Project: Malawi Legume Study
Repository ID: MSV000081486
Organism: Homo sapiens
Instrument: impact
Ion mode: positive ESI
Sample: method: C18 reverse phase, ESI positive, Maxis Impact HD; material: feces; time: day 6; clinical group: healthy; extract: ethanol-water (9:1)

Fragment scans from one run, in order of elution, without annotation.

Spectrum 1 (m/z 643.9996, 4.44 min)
large (> 20 %): m/z 162.9252 312.0558 484.1337 519.3611 529.0266 550.0065 602.0297 603.9206 617.6601 617.9507 619.0226 624.0417 625.2079 640.9976

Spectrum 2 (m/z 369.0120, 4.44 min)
large (> 20 %): m/z 171.1172 191.9382 229.9233 243.9392 246.9143 268.9340 298.0102 338.0353 338.7185 340.0021 353.2441 353.9511 354.0339 367.2931

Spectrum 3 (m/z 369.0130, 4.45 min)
large (> 20 %): m/z 169.1232 264.9807 265.9510 293.9350 311.9516 328.2789 338.6677 339.0046 339.8626 347.1109 348.9984 353.2492 355.1193 358.0174

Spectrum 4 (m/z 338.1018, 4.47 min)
large (> 20 %): m/z 114.0622 136.9536 146.0211 205.9371 233.0218 274.1305 279.1583 285.2544 290.9203 298.3049 315.9509 322.1686 322.8834 328.9276

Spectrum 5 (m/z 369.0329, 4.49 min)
large (> 20 %): m/z 124.8850 140.9221 212.9169 223.9810 228.9091 246.9276 247.9320 313.9460 318.0023 330.0076 338.7301 349.0027 350.0218 358.0101

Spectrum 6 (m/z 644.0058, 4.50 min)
small (≤ 5 %): m/z 540.0127 596.0526 642.3525
medium (5–20 %): m/z 191.9620 246.8975 297.9937 404.9946 444.0293 487.1369 534.6435 602.0309 611.5134
large (> 20 %): m/z 641.0149 644.0062

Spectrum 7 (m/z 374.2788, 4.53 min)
small (≤ 5 %): m/z 185.1357 273.1871
medium (5–20 %): m/z 145.1062 159.1204 199.1512 213.1671 227.1822 239.1819 245.1554 254.2057 337.2542 374.2774
large (> 20 %): m/z 355.2652 356.2683

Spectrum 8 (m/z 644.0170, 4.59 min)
medium (5–20 %): m/z 216.9360 229.0323 288.9666 313.9002 393.9654 438.6966 475.0925 603.0564 604.0259 623.4812 641.0210 641.4977
large (> 20 %): m/z 602.0256 644.0139

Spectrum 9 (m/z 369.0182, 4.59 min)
large (> 20 %): m/z 159.1226 185.9506 212.9116 229.9302 247.9146 247.9377 254.2023 254.9294 276.9868 348.4238 349.0103 355.2638 358.0162 360.0152

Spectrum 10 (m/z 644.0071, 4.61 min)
small (≤ 5 %): m/z 89.0664 118.0050 136.9229 194.0342 199.0579 244.9242 397.9541 419.0924 485.1020 524.8274 599.4702
medium (5–20 %): m/z 602.0206 641.0031
large (> 20 %): m/z 644.0107

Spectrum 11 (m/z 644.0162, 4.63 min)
small (≤ 5 %): m/z 126.0398 199.1481 314.9608 603.0718 622.0357 642.1161
medium (5–20 %): m/z 385.4748 521.9844 580.0071 602.0155 641.0093 641.5056 641.5300
large (> 20 %): m/z 644.0104

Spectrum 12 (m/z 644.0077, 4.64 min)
small (≤ 5 %): m/z 327.2733 406.1580 455.9829 588.0632 593.0916 597.2416 604.7386 619.9554 624.2263 637.9692 642.0082
medium (5–20 %): m/z 602.0195 641.0125
large (> 20 %): m/z 644.0095

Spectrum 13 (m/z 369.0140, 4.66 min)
large (> 20 %): m/z 185.9515 252.1572 279.9911 284.8651 296.9376 307.9635 328.7173 329.7321 335.1756 338.9976 341.1653 349.0073 358.0060 360.0091

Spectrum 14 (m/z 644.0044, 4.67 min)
small (≤ 5 %): m/z 233.9660 253.1159 342.2995 373.9583 397.0433 521.8411 521.9951 599.4321 601.6949
medium (5–20 %): m/z 332.9500 602.0113 641.0034 641.5035
large (> 20 %): m/z 644.0114

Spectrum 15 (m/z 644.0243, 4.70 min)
large (> 20 %): m/z 83.0292 245.9434 297.1214 324.0177 377.0783 499.7997 525.1660 582.0101 593.4742 602.0108 620.0320 640.9434 641.0073 641.5082

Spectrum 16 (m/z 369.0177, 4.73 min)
large (> 20 %): m/z 120.9832 188.9594 204.1817 205.0506 247.9318 266.9154 271.9340 276.1261 281.1658 285.9972 332.1938 348.9979 358.0134 360.0105

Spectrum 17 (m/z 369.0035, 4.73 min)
large (> 20 %): m/z 83.0923 142.9694 229.9415 247.9344 287.9459 311.9374 313.9408 322.3943 340.0058 349.0040 351.9688 358.0088 360.0139 360.3576

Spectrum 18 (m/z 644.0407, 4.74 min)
large (> 20 %): m/z 188.8515 201.1058 202.0450 231.1045 239.0919 456.9270 510.9301 573.2705 602.0317 603.0182 620.8930 634.0974 640.9993 641.5111

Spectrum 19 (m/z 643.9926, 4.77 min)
medium (5–20 %): m/z 136.0196 269.9579 308.9902 357.0378 370.8906 408.1222 448.8378 535.9880 550.4446 578.4690
large (> 20 %): m/z 246.8923 582.0286 602.0100 641.0109

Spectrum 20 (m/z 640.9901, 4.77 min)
large (> 20 %): m/z 141.0256 175.1221 319.2992 391.9618 425.5091 433.0610 436.6896 501.9386 505.0670 538.0200 538.7833 599.8753 602.0206 625.3049

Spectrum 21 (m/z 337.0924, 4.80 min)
large (> 20 %): m/z 141.0188 167.0343 187.0283 212.9229 241.1193 246.8988 287.1564 293.1801 308.1042 312.9091 313.0021 313.2097 318.8165 334.1016

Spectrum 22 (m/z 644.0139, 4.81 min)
small (≤ 5 %): m/z 102.9496 171.1068 212.9890 265.9436 332.9577 354.8944 376.3217 522.9379 555.5059 566.5487 602.0267 638.3504
medium (5–20 %): m/z 641.0119
large (> 20 %): m/z 644.0106

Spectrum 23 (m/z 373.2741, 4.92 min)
large (> 20 %): m/z 202.8098 245.9442 247.9367 249.9036 307.9828 309.0101 314.1308 338.0128 348.0029 348.7514 349.0059 350.0037 355.2611 358.0124

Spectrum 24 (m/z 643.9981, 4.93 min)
medium (5–20 %): m/z 299.2463 438.5045 592.0278
large (> 20 %): m/z 346.8679 386.1681 497.9937 517.9997 520.4648 568.5542 574.4564 602.0241 640.8500 641.0037 641.5311

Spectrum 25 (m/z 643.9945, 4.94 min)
medium (5–20 %): m/z 274.1096 279.0266 373.3952 450.9185 454.8412 480.8852 519.0930 521.1110 560.2787 598.5024 618.5875
large (> 20 %): m/z 602.0155 622.0282 640.9987

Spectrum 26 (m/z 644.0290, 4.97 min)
medium (5–20 %): m/z 124.0873 144.1070 185.0242 190.0860 243.9540 368.8341 400.9332 488.9774 516.8231 641.9990
large (> 20 %): m/z 602.0332 622.0217 640.9954 641.4994

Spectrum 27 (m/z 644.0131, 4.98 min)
small (≤ 5 %): m/z 258.0626 281.0474 321.1376 541.0835 542.0098 560.0305 560.8780 616.6148 637.0497
medium (5–20 %): m/z 576.9852 602.0060 641.0012 641.5130
large (> 20 %): m/z 644.0099

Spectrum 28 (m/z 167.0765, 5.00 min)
small (≤ 5 %): m/z 160.9577
medium (5–20 %): m/z 115.9593 116.9989 125.0667 128.1027 144.9954 145.0633 152.0011 167.0790
large (> 20 %): m/z 84.9661 102.9738 125.9910 144.0024 162.0120

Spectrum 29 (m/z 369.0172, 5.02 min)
large (> 20 %): m/z 85.0352 212.9168 243.9335 245.9352 247.9382 254.9300 271.9303 275.9925 311.9742 319.0091 326.0138 328.0135 355.9678 367.2098

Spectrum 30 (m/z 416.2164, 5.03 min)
small (≤ 5 %): m/z 79.0693 297.1305 315.0834 330.1805 373.2548 395.0111 413.2782
medium (5–20 %): m/z 107.0892 111.0520 120.0977 133.0685 135.0851 281.1365
large (> 20 %): m/z 119.0912

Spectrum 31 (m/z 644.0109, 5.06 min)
small (≤ 5 %): m/z 224.1306
medium (5–20 %): m/z 87.0670 183.0327 375.9370 437.1979 549.9910 562.9198 602.0276 606.1125 612.7409 640.9576 641.0221 641.4943
large (> 20 %): m/z 644.0134

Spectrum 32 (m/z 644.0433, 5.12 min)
large (> 20 %): m/z 118.0045 339.8433 359.0326 421.1638 443.9240 474.5726 541.9913 561.2727 572.4717 602.0421 613.4241 623.0479 640.9919 641.0273

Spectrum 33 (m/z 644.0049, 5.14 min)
medium (5–20 %): m/z 130.0142 249.8906 258.8918 295.9258 298.0599 355.0354 476.9469 492.5338 524.0617 581.9623 602.0211 640.3055 642.2763
large (> 20 %): m/z 644.0143

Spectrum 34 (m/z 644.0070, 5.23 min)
small (≤ 5 %): m/z 325.1407 337.0107 451.2688 553.0609 585.1896 597.6570 601.0315 601.9401 602.0289
medium (5–20 %): m/z 325.0089 488.1407 602.0481 640.9946
large (> 20 %): m/z 644.0113

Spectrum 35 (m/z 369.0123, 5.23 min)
large (> 20 %): m/z 199.2200 242.9440 246.9165 247.9366 295.9622 297.9886 307.9998 316.7146 330.7197 338.7213 351.2834 355.0960 358.0100 360.0131

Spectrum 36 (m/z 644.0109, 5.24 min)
small (≤ 5 %): m/z 180.9763 226.9046 365.6860 521.4208 562.0001 637.9389 641.4921
medium (5–20 %): m/z 149.9669 586.3751 605.8834 622.0392 641.0041 641.2958
large (> 20 %): m/z 644.0103

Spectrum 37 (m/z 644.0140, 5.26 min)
small (≤ 5 %): m/z 408.8775 554.4619
medium (5–20 %): m/z 102.0524 118.0010 230.0043 267.0347 415.0521 445.1088 552.0848 594.1250 602.0203 641.0129 641.4813
large (> 20 %): m/z 644.0112

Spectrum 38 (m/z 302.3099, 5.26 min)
medium (5–20 %): m/z 88.0808 95.0913 106.0487 176.9398 185.1346 228.1082 229.1328 233.0627 242.0965 258.2633 271.0546 272.1505 293.1337
large (> 20 %): m/z 302.3080

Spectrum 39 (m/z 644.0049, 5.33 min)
small (≤ 5 %): m/z 74.9943 193.0905 252.9127 444.0232 538.0038 566.7963 603.2722 617.1285 639.3104
medium (5–20 %): m/z 602.0126 603.0306 641.0034 641.2941
large (> 20 %): m/z 644.0129

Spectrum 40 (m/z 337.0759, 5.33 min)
large (> 20 %): m/z 114.9595 164.0870 168.1100 200.0652 201.0165 223.1240 245.0355 249.0989 250.0211 270.9411 284.9762 296.1997 314.6648 317.0243

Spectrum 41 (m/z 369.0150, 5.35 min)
large (> 20 %): m/z 120.9805 139.1178 240.9575 257.0930 268.2643 271.9286 289.1142 307.1517 339.0027 347.8963 349.0067 349.2381 358.0107 360.0140

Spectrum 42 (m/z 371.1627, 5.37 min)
large (> 20 %): m/z 107.0891 139.9985 212.9105 247.9388 266.9284 285.9910 297.9930 348.0113 348.7646 349.0034 353.9575 358.0072 360.0039 371.1665

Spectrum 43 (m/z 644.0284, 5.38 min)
large (> 20 %): m/z 95.0232 134.9995 218.9574 254.1339 265.9424 317.0713 322.2455 362.0417 373.9664 387.9542 415.2882 602.0072 640.9955 641.5013

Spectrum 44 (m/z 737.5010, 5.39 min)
small (≤ 5 %): m/z 207.0370 389.0442 396.9992 555.9641 569.0687 615.0031 622.0257 653.6221
medium (5–20 %): m/z 184.0759 240.1192 368.2905 423.1320 694.9097
large (> 20 %): m/z 737.5071

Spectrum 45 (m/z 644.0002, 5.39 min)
large (> 20 %): m/z 133.9843 140.0661 243.0241 317.0655 335.0276 371.9945 399.1768 429.1353 479.6994 555.3086 589.1107 617.0909 641.0010 642.0054

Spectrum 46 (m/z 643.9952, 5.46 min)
large (> 20 %): m/z 168.9767 203.1836 211.0197 214.9933 228.9839 274.0548 559.1127 580.4851 581.9283 582.9662 587.0024 622.0225 641.0238 641.5224

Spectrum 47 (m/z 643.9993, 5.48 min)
large (> 20 %): m/z 127.0382 131.0978 184.0815 317.0650 362.8852 426.4187 459.6750 466.5403 558.1666 559.5614 595.2208 602.0223 603.0229 641.0099

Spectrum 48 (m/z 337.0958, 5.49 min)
large (> 20 %): m/z 88.0437 89.0660 100.1118 164.0836 201.0453 238.8919 292.9704 296.1187 297.0241 298.8921 312.8953 323.9117 335.1946 335.2283

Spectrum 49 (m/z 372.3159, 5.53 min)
large (> 20 %): m/z 85.0341 122.0344 176.9728 189.9296 201.0434 255.2344 275.1119 337.0472 338.0229 339.0051 339.1288 349.0009 358.0214 370.2930

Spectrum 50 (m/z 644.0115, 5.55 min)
small (≤ 5 %): m/z 177.0022 205.0408 220.9395 266.9262 305.0179 420.0272 533.2985 595.5032 622.0522
medium (5–20 %): m/z 194.9694 245.9357 274.9317 640.9960
large (> 20 %): m/z 644.0116

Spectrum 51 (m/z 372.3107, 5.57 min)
large (> 20 %): m/z 85.0358 149.0570 229.0386 247.9328 289.7117 297.9987 332.2787 348.0105 349.0135 349.2446 359.0224 360.0128 370.2018 372.3161

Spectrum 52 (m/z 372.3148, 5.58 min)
large (> 20 %): m/z 85.0344 120.9705 245.9408 247.9307 265.9373 298.0052 307.9914 327.9574 339.6861 358.0114 359.9403 360.0137 369.0211 372.3138

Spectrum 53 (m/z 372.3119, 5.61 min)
large (> 20 %): m/z 85.0325 138.9943 211.9316 229.9260 247.9385 267.9593 307.9965 336.7341 349.0063 349.9797 357.4050 358.0137 360.0178 372.3073

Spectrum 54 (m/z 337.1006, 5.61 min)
medium (5–20 %): m/z 102.9737 118.0937 122.0394 168.8735 175.0714 178.1402 206.9396 207.0981 211.2096 227.9442 235.0741 320.0151 329.1153
large (> 20 %): m/z 337.1055

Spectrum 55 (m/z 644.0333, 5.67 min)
large (> 20 %): m/z 203.9771 225.0311 226.9944 231.0001 237.9948 293.0381 317.0754 353.9140 371.1831 437.1689 513.5002 579.4753 614.7994 622.0533

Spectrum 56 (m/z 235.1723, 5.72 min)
medium (5–20 %): m/z 86.1003 118.0037 123.0566 149.0205 158.0546 168.9301 179.1075 197.9510 198.1861 224.8352 229.9970 233.0756
large (> 20 %): m/z 235.1716

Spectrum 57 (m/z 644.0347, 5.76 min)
large (> 20 %): m/z 251.1495 317.0671 375.1689 399.2261 428.7917 431.0491 533.0677 538.0003 540.5760 577.9656 582.1481 584.9522 593.3030 602.0245

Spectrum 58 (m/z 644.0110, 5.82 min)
medium (5–20 %): m/z 166.9742 224.0235 317.0663 362.8574 400.7967 453.1197 547.9800 553.9941 602.0410 613.1637 623.5532 624.3302 641.0156
large (> 20 %): m/z 644.0087

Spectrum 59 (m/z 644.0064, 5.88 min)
medium (5–20 %): m/z 183.0106 210.1164 211.9646 220.0396 262.0915 282.0318 317.0655 346.8724 397.2220 497.2650 513.0051 600.9916 640.9426
large (> 20 %): m/z 644.0081

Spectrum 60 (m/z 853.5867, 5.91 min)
medium (5–20 %): m/z 160.0426 184.0756 238.9627 239.1000 337.1059 487.3997 492.1625 522.5358 577.5355 613.2767 666.0625 785.0075 803.6475
large (> 20 %): m/z 853.5871

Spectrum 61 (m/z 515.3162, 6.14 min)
medium (5–20 %): m/z 86.1028 146.9864 163.0210 184.0804 216.9789 329.6610 432.0075 460.2605 478.3246 513.2927
large (> 20 %): m/z 104.1132 313.2751 459.2488 515.3171

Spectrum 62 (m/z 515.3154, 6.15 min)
medium (5–20 %): m/z 86.1025 186.0813 198.9715 210.9724 221.2392 278.9395 460.2637 478.1014 478.3432
large (> 20 %): m/z 104.1121 146.9859 313.2809 459.2493 515.3154

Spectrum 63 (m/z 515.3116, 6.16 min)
medium (5–20 %): m/z 86.1024 100.9937 140.0720 146.9925 308.8796 313.2776 364.0222 459.2065 460.2501 461.2787 478.3313
large (> 20 %): m/z 104.1120 459.2548 515.3149

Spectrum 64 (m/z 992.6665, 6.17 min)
medium (5–20 %): m/z 182.1254 258.1165 259.1100 272.9461 359.0728 369.2737 498.3422 806.9114 827.7901 933.0420
large (> 20 %): m/z 104.1101 184.0741 496.3485 497.3412

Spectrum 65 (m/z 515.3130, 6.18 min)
medium (5–20 %): m/z 86.1052 146.9889 198.9719 314.2799 327.2971 459.1602 460.2595 478.3322 493.7554 513.2631
large (> 20 %): m/z 104.1125 313.2762 459.2492 515.3145

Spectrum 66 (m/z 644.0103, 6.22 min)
medium (5–20 %): m/z 133.9790 168.0351 358.1576 416.9911 499.1935 508.2941 563.0192 574.9670 575.3658 595.4886 635.0544 642.0040
large (> 20 %): m/z 640.4053 644.0115

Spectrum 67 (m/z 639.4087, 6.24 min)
medium (5–20 %): m/z 104.1098 147.0529 243.1360 245.1038 287.1451 352.9792 359.2237 453.3925 462.8410 518.3282 581.2165 582.1891 637.3416
large (> 20 %): m/z 639.4061

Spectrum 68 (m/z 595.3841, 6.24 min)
small (≤ 5 %): m/z 140.9980 142.0657 295.1105 534.5487
medium (5–20 %): m/z 90.9837 136.9238 379.9838 490.1977 509.2762 515.9003 570.1389 570.5483 571.2292
large (> 20 %): m/z 595.3865

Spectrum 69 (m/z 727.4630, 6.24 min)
small (≤ 5 %): m/z 99.9904 320.6731 333.7293 565.7865 685.6652
medium (5–20 %): m/z 86.0628 104.1114 309.9688 418.1443 487.1573 621.0482 643.9849 725.2587
large (> 20 %): m/z 727.4611

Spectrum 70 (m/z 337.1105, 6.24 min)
small (≤ 5 %): m/z 151.9385 175.1351 180.9663 265.1226 281.1018 334.1678
medium (5–20 %): m/z 97.0753 125.0266 157.0432 198.1146 224.8859 265.0490 267.9903
large (> 20 %): m/z 337.1081

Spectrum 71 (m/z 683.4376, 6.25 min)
small (≤ 5 %): m/z 104.1124 145.1093 170.0940 220.1762 243.1184 415.9716 436.7654 547.1069 622.0244 637.1907 640.9164 665.1312 675.1900
large (> 20 %): m/z 683.4355

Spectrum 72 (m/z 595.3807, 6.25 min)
small (≤ 5 %): m/z 178.8912 236.2497 265.2378 301.1521 331.1828 376.1636 461.9057 481.6571 549.0088
medium (5–20 %): m/z 313.2804 329.0069 509.2769 593.2637
large (> 20 %): m/z 595.3850

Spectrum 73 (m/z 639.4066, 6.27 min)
small (≤ 5 %): m/z 216.0014 266.2963 459.7551 550.1421 558.2473 575.2117 577.0322 589.0173
medium (5–20 %): m/z 313.2726 361.0992 457.9651 553.2987 591.1058
large (> 20 %): m/z 639.4061

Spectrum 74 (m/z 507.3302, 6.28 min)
small (≤ 5 %): m/z 151.0888 161.1394 184.0782 195.0125 241.9520 252.9021 314.9426 370.3433 371.7589 447.1706
medium (5–20 %): m/z 142.0303 337.2746 421.2208
large (> 20 %): m/z 507.3324

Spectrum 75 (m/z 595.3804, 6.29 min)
small (≤ 5 %): m/z 106.9970 121.0310 171.0667 242.2987 247.2037 287.1621 304.1505 413.0734 521.8856 575.2454 592.3836 592.9749
medium (5–20 %): m/z 104.1141
large (> 20 %): m/z 595.3815

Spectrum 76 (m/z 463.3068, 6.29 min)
small (≤ 5 %): m/z 124.1152 135.1218 149.1272 173.0260 185.1198 377.1818 378.1980 391.3856 420.8334 446.2007
medium (5–20 %): m/z 202.0970 292.2999 310.3103
large (> 20 %): m/z 463.3048

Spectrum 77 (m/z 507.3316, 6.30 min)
small (≤ 5 %): m/z 99.0403 113.0652 142.0629 175.1536 271.1024 281.9030 345.0745 355.1145 367.0157 369.2834 471.0238
medium (5–20 %): m/z 142.0305 369.3510
large (> 20 %): m/z 507.3296

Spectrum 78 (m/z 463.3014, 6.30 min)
small (≤ 5 %): m/z 142.0651 155.0155 190.9737 215.0028 226.8351 316.8924 339.2183 361.2012 375.1859 392.0878 423.1037 461.2580
medium (5–20 %): m/z 292.3075
large (> 20 %): m/z 463.3070

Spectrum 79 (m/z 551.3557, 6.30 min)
medium (5–20 %): m/z 127.0352 140.0763 154.0646 287.1523 321.1479 352.1130 378.0062 392.0286 436.0255 454.2992 531.0586 544.1706 548.2994
large (> 20 %): m/z 551.3627

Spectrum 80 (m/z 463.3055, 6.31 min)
small (≤ 5 %): m/z 120.0373 136.9416 152.9616 226.8648 240.1107 293.9456 298.0434 337.1533 445.1664 461.3009
medium (5–20 %): m/z 292.2976 310.3110 460.2763
large (> 20 %): m/z 463.3063

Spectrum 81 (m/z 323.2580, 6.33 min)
medium (5–20 %): m/z 95.0905 114.9775 129.1355 139.1043 163.1509 174.9611 185.1902 199.1747 283.2651 307.9370 312.0794 321.2422
large (> 20 %): m/z 265.2545 323.2552

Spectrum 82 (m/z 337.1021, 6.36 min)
medium (5–20 %): m/z 80.9528 109.1059 137.9677 142.1271 158.9701 163.0006 167.0359 212.9853 236.8848 244.8950 259.7620 284.0978 335.3093
large (> 20 %): m/z 337.1066

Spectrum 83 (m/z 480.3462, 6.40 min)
large (> 20 %): m/z 104.1127 125.0058 154.0385 184.0773 224.9364 235.2499 314.6735 337.1024 339.2943 339.6720 341.3051 342.2830 411.4621 419.2718

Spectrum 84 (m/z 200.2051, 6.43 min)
medium (5–20 %): m/z 115.9652 116.9837 126.1337 133.9971 158.0830 159.9565 171.9937 176.9784 182.1912
large (> 20 %): m/z 200.2035

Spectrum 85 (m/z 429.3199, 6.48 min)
medium (5–20 %): m/z 82.9522 83.0318 85.0352 116.9219 207.2292 258.0782 309.2784 364.6789 367.0293 367.1817 383.1978 394.4220 427.3584
large (> 20 %): m/z 429.3163

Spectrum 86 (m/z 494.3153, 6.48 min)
medium (5–20 %): m/z 89.0636 98.9889 104.0919 156.0868 176.1387 267.0558 289.1612 353.3068 390.1147 406.0199 471.1500
large (> 20 %): m/z 104.1120 184.0769 313.2734

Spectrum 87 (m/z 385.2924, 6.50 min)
medium (5–20 %): m/z 174.9946 184.0792 184.1180 208.9238 253.9683 265.0080 290.0088 321.0045 325.1041 331.0142 341.2478 344.9565 377.0138
large (> 20 %): m/z 385.2939

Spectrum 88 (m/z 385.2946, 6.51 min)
medium (5–20 %): m/z 186.9680 218.9812 266.9056 274.9233 300.9411 303.1863 303.2398 311.1869 323.8367 324.3293 337.2038 359.0223 365.2715
large (> 20 %): m/z 385.2931

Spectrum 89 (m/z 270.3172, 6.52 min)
medium (5–20 %): m/z 80.9535 99.1239 110.1105 111.1183 123.1213 156.9438 204.9913 219.2211 233.1972 242.9301 246.9355
large (> 20 %): m/z 270.3185

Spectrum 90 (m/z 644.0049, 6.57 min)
medium (5–20 %): m/z 250.9558 282.1444 317.1638 326.2060 353.0553 373.0042 517.9373 582.0254 589.0172 600.4656 600.9291 621.8245 641.0068
large (> 20 %): m/z 644.0139

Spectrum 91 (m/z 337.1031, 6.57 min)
large (> 20 %): m/z 97.1052 140.0780 147.0168 184.9449 204.0701 235.1763 251.1085 254.2787 304.6819 305.0288 310.8715 319.1223 327.9422 329.2745
